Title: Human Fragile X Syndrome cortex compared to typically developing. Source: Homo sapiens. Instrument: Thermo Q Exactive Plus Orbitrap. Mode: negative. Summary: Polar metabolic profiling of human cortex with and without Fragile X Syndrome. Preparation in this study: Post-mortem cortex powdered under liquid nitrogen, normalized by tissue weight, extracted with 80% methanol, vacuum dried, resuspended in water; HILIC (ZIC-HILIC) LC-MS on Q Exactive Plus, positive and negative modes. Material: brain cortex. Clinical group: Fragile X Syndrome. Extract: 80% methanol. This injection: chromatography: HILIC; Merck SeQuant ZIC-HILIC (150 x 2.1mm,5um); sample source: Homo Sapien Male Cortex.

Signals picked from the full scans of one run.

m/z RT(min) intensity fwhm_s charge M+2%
358.058 8.65 6.4e4 16 - -
154.947 8.65 4.6e4 6 - -
357.062 8.65 4.3e4 4 - -
579.087 8.65 3.1e4 9 - -
382.101 8.68 3.0e5 24 - -
308.072 8.68 2.4e5 25 1 -
254.078 8.68 1.2e5 28 - -
118.050 8.68 7.3e4 14 - -
122.984 8.68 6.8e4 18 - -
339.063 8.68 4.2e4 14 - -
385.087 8.68 3.4e4 4 - -
220.146 8.68 3.3e4 4 - -
294.046 8.68 2.9e4 6 - -
321.037 8.68 2.0e5 13 1 -
453.074 8.68 6.2e4 16 1 -
306.095 8.68 3.0e4 13 - -
146.050 8.70 2.6e5 8 - -
272.089 8.70 1.8e5 20 - -
148.043 8.70 8.9e4 6 - -
146.024 8.70 8.2e4 6 - -
97.149 8.70 6.7e4 17 - -
229.998 8.70 5.7e4 4 - -
228.064 8.70 5.1e4 4 - -
349.019 8.70 3.9e4 17 - -
331.126 8.70 3.7e4 4 - -
110.984 8.72 2.1e5 27 - -
130.044 8.72 1.4e5 7 - -
130.038 8.72 8.4e4 11 - -
250.093 8.72 7.9e4 14 - -
338.081 8.72 4.9e4 4 - -
337.063 8.72 4.2e4 4 - -
220.178 8.72 4.2e4 4 - -
391.034 8.72 3.6e4 4 - -
523.130 8.72 3.2e4 4 - -
288.066 8.73 6.5e4 21 1 -
522.131 8.73 3.3e4 16 - -
627.123 8.73 2.9e4 24 - -
154.061 8.75 2.6e5 36 - -
146.025 8.75 1.1e5 11 - -
308.081 8.75 9.2e4 18 1 -
77.968 8.75 6.4e4 10 - -
503.109 8.75 4.8e4 13 - -
236.030 8.75 4.0e4 4 - -
331.055 8.75 3.0e4 23 - -
328.059 8.77 1.2e5 16 - -
387.045 8.77 9.0e4 21 - -
295.094 8.77 8.8e4 20 - -
383.071 8.77 3.4e4 4 - -
543.116 8.78 3.7e4 13 1 -
196.022 8.79 2.7e5 25 - -
71.012 8.79 2.6e5 8 - -
96.992 8.79 2.6e5 14 - -
315.081 8.79 2.4e5 22 1 -
315.069 8.79 1.4e5 17 - -
146.101 8.79 1.3e5 10 - -
521.133 8.79 1.2e5 12 - -
72.008 8.79 1.0e5 6 - -
131.047 8.79 7.5e4 7 - -
532.155 8.79 6.2e4 17 - -
344.079 8.79 6.1e4 23 - -
397.115 8.79 5.9e4 17 - -
475.097 8.79 4.0e4 4 - -
130.045 8.82 1.7e5 14 - -
70.028 8.82 1.2e5 17 - -
131.034 8.82 9.4e4 24 - -
329.112 8.82 8.4e4 11 - -
140.011 8.82 7.1e4 7 - -
286.060 8.82 5.0e4 17 - -
257.176 8.82 3.9e4 34 - -
273.092 8.82 3.8e4 14 - -
365.046 8.82 3.4e4 7 - -
383.084 8.82 4.6e4 20 1 -
411.079 8.84 2.3e5 16 - -
186.025 8.84 1.7e5 28 - -
126.030 8.84 1.3e5 18 - -
97.149 8.84 9.5e4 20 - -
307.115 8.84 6.4e4 21 - -
393.040 8.84 3.3e4 20 - -
131.047 8.87 1.1e5 11 - -
216.052 8.87 9.9e4 20 - -
572.163 8.87 8.1e4 13 1 -
393.053 8.87 6.3e4 23 - -
337.543 8.87 5.3e4 6 - -
455.175 8.87 4.3e4 13 - -
388.173 8.87 4.3e4 4 - -
373.076 8.87 3.8e4 17 - -
244.059 8.89 2.5e5 18 - -
343.064 8.89 1.1e5 23 - -
451.087 8.89 5.3e4 14 1 -
429.105 8.89 5.2e4 13 - -
465.112 8.89 5.0e4 18 - -
412.082 8.89 4.8e4 17 - -
359.050 8.89 4.3e4 10 - -
262.226 8.89 3.5e4 96 - -
300.049 8.91 2.7e5 23 - -
556.165 8.91 2.0e5 18 - -
146.102 8.91 1.2e5 10 - -
113.054 8.91 1.1e5 71 - -
80.964 8.91 8.1e4 34 - -
389.097 8.91 5.7e4 10 - -
336.999 8.91 5.3e4 17 - -
369.043 8.91 5.1e4 7 - -
255.243 8.91 5.0e4 3 - -
374.157 8.91 4.1e4 21 - -
298.247 8.91 4.1e4 4 - -
283.105 8.92 1.4e5 23 - -
558.064 8.92 1.2e5 21 - -
96.992 8.94 2.6e5 11 - -
337.078 8.94 1.6e5 22 - -
676.093 8.94 1.5e5 21 1 -
454.171 8.94 1.3e5 12 - -
357.107 8.94 9.0e4 13 - -
386.062 8.94 7.9e4 13 - -
267.011 8.94 4.6e4 11 - -
365.058 8.94 3.8e4 13 - -
488.162 8.96 9.1e4 28 - -
220.147 8.96 6.2e4 7 - -
331.046 8.96 6.2e4 17 - -
222.044 8.96 5.6e4 17 - -
408.044 8.96 5.3e4 11 - -
229.998 8.96 4.6e4 4 - -
517.161 8.96 4.4e4 21 - -
364.129 8.96 4.2e4 4 - -
362.998 8.96 3.3e4 13 - -
357.133 8.96 3.1e4 18 - -
70.028 8.98 1.3e5 10 - -
372.074 8.98 8.6e4 23 - -
335.003 8.98 8.2e4 15 - -
557.169 8.98 5.7e4 16 1 -
323.092 8.98 5.5e4 18 - -
236.105 8.98 5.0e4 4 - -
276.108 8.98 4.0e4 4 - -
303.168 8.98 3.9e4 6 - -
273.058 8.98 3.3e4 4 - -
427.053 8.98 3.1e4 17 - -
302.054 8.99 3.3e4 10 - -
334.126 9.01 2.4e5 17 1 -
436.145 9.01 1.2e5 13 - -
240.112 9.01 1.2e5 17 - -
343.091 9.01 9.6e4 21 - -
146.034 9.01 8.6e4 6 - -
130.040 9.01 8.6e4 4 - -
247.039 9.01 7.7e4 16 - -
74.992 9.01 7.5e4 10 - -
160.060 9.01 7.4e4 11 - -
330.064 9.01 6.3e4 14 - -
304.115 9.01 6.0e4 27 - -
132.020 9.01 5.7e4 13 - -
284.062 9.01 3.0e4 4 - -
662.149 9.01 3.5e4 15 - -
368.036 9.03 1.4e5 13 - -
516.157 9.03 1.3e5 30 - -
126.030 9.03 1.2e5 37 - -
301.053 9.03 1.2e5 19 - -
129.055 9.03 1.1e5 135 - -
91.027 9.03 1.0e5 9 - -
411.129 9.03 9.8e4 14 - -
162.957 9.03 6.4e4 9 - -
329.048 9.03 5.6e4 15 1 -
270.216 9.03 4.6e4 14 - -
302.069 9.03 3.8e4 10 - -
290.034 9.03 3.6e4 16 - -
620.019 9.03 3.3e4 4 - -
174.082 9.05 7.0e4 6 - -
582.235 9.05 6.9e4 13 - -
479.237 9.05 6.6e4 11 - -
634.154 9.05 3.4e4 16 - -
448.005 9.05 2.8e4 14 - -
217.083 9.08 2.8e5 18 - -
301.065 9.08 2.0e5 20 - -
346.055 9.08 1.9e5 17 1 -
172.009 9.08 1.6e5 20 - -
195.125 9.08 8.6e4 11 - -
343.020 9.08 6.1e4 14 - -
323.048 9.08 4.4e4 14 - -
220.178 9.08 4.4e4 4 - -
437.149 9.08 3.0e4 13 - -
267.072 9.10 1.2e5 21 - -
212.962 9.10 9.6e4 11 - -
278.088 9.10 9.1e4 23 - -
251.079 9.10 6.1e4 18 - -
272.054 9.10 5.7e4 16 - -
113.023 9.10 5.5e4 23 - -
110.035 9.10 4.1e4 7 - -
173.118 9.10 3.6e4 36 - -
351.030 9.10 2.9e4 13 - -
514.126 9.11 3.0e4 14 - -
174.051 9.13 1.2e5 13 - -
394.134 9.13 1.1e5 10 1 -
142.050 9.13 1.0e5 23 - -
85.028 9.13 9.0e4 17 - -
304.044 9.13 7.1e4 11 - -
433.111 9.13 3.8e4 11 - -
154.011 9.15 3.0e5 19 - -
581.232 9.15 1.8e5 16 - -
487.100 9.15 1.4e5 19 - -
513.123 9.15 1.2e5 12 - -
133.026 9.15 1.2e5 19 - -
205.960 9.15 1.1e5 19 - -
326.026 9.15 1.1e5 10 - -
